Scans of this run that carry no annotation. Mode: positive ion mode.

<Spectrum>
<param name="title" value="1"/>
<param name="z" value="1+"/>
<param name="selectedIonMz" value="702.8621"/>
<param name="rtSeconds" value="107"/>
<Mz>90.9769 158.9638 226.9511 242.9250 294.9387 362.9258 430.9140</Mz>
<ab>8 14 100 9 6 20 4</ab>
</Spectrum>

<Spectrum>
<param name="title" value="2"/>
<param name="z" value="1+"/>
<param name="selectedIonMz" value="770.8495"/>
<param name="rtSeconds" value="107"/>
<Mz>90.9768 158.9638 226.9510 242.9246 294.9381 362.9255 430.9127</Mz>
<ab>7 12 100 12 6 22 10</ab>
</Spectrum>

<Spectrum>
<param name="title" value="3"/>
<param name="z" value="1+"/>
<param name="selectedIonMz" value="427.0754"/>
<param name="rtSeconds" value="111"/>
<Mz>170.9969 189.0076 201.0068 219.0173 243.0172 261.0278 265.0226 273.0283 279.0379 291.0369 321.0492 336.9267 399.0779 427.0736</Mz>
<ab>10 11 11 10 18 100 12 10 51 23 39 11 10 29</ab>
</Spectrum>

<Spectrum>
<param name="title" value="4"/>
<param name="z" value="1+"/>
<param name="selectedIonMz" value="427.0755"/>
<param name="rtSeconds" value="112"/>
<Mz>170.9973 189.0072 201.0076 219.0180 237.0288 243.0181 261.0278 265.0244 273.0272 279.0387 291.0382 321.0497 351.0598 427.0765</Mz>
<ab>8 9 14 8 7 16 100 14 8 49 17 41 8 18</ab>
</Spectrum>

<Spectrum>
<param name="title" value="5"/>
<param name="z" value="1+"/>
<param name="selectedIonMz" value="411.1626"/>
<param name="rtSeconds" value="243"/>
<Mz>201.0365 203.0522 231.0984 233.1136 249.1094 259.0582 336.9743 337.0099 411.1589</Mz>
<ab>15 64 9 7 3 4 4 3 100</ab>
</Spectrum>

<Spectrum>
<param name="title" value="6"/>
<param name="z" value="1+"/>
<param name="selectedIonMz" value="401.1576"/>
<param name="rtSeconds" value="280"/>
<Mz>167.0699 204.0754 205.0851 217.0853 219.1015 247.0956 315.0883 323.1263 330.1094 343.1176 351.1207 368.1225 383.1492 401.1563</Mz>
<ab>13 4 3 5 2 4 3 3 16 4 4 2 10 100</ab>
</Spectrum>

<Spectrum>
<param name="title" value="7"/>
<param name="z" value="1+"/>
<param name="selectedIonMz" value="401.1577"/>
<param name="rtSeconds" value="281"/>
<Mz>77.0268 93.9434 107.0491 167.0702 189.9333 205.0855 217.0852 219.1003 247.0959 330.1105 343.1139 351.1212 383.1487 401.1567</Mz>
<ab>5 4 11 19 4 8 15 5 11 31 7 13 28 100</ab>
</Spectrum>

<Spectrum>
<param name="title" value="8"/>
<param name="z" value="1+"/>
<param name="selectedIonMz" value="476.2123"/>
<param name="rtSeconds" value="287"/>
<Mz>61.0292 69.0343 73.0289 85.0288 97.0287 115.0389 127.0388 133.0495 145.0493 163.0602 165.0908 241.0704 259.0809 476.2184</Mz>
<ab>12 16 67 82 47 46 34 67 56 13 100 12 11 75</ab>
</Spectrum>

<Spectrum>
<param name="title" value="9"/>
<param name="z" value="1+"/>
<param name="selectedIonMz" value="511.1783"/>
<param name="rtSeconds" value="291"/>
<Mz>71.0933 83.0148 93.8621 137.0604 167.0693 256.2439 267.9492 268.1860 282.0607 317.0820 337.0325 337.0663 358.8734 511.1750</Mz>
<ab>5 6 7 8 7 6 7 6 8 10 14 15 8 100</ab>
</Spectrum>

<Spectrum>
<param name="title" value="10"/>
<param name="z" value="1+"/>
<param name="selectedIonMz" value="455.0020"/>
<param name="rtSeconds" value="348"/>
<Mz>51.9474 106.1288 332.0338 337.1344 337.1716 337.2359 362.0449 375.0448 454.9999</Mz>
<ab>5 5 6 13 12 5 6 100 21</ab>
</Spectrum>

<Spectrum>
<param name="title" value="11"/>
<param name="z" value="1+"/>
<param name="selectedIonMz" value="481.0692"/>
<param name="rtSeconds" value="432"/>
<Mz>165.0545 315.0865 337.1975 337.2319 337.2879 385.9721 387.0155 417.0260 431.0063 435.0382 440.0423 454.7132 458.0529 468.8738</Mz>
<ab>18 15 12 11 8 7 56 41 100 24 96 6 15 6</ab>
</Spectrum>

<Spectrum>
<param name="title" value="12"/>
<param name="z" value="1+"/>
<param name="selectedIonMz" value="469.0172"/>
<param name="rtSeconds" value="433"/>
<Mz>57.9599 80.9084 149.8091 231.1476 331.8627 337.1888 337.2250 337.3017 366.0735 389.0602 469.0167</Mz>
<ab>5 6 5 6 6 13 13 5 6 100 20</ab>
</Spectrum>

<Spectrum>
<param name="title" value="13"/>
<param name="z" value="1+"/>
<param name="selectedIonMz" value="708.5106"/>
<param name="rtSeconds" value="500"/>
<Mz>439.2039 495.2651 551.3273 607.3899 663.4525</Mz>
<ab>11 83 100 86 46</ab>
</Spectrum>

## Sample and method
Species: Operculicarya decaryi
MS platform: Orbitrap Fusion
Study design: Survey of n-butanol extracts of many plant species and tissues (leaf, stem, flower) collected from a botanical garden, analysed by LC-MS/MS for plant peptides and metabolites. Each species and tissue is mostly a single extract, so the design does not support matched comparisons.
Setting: botanical garden, adult live plants
Material: stem
Dataset: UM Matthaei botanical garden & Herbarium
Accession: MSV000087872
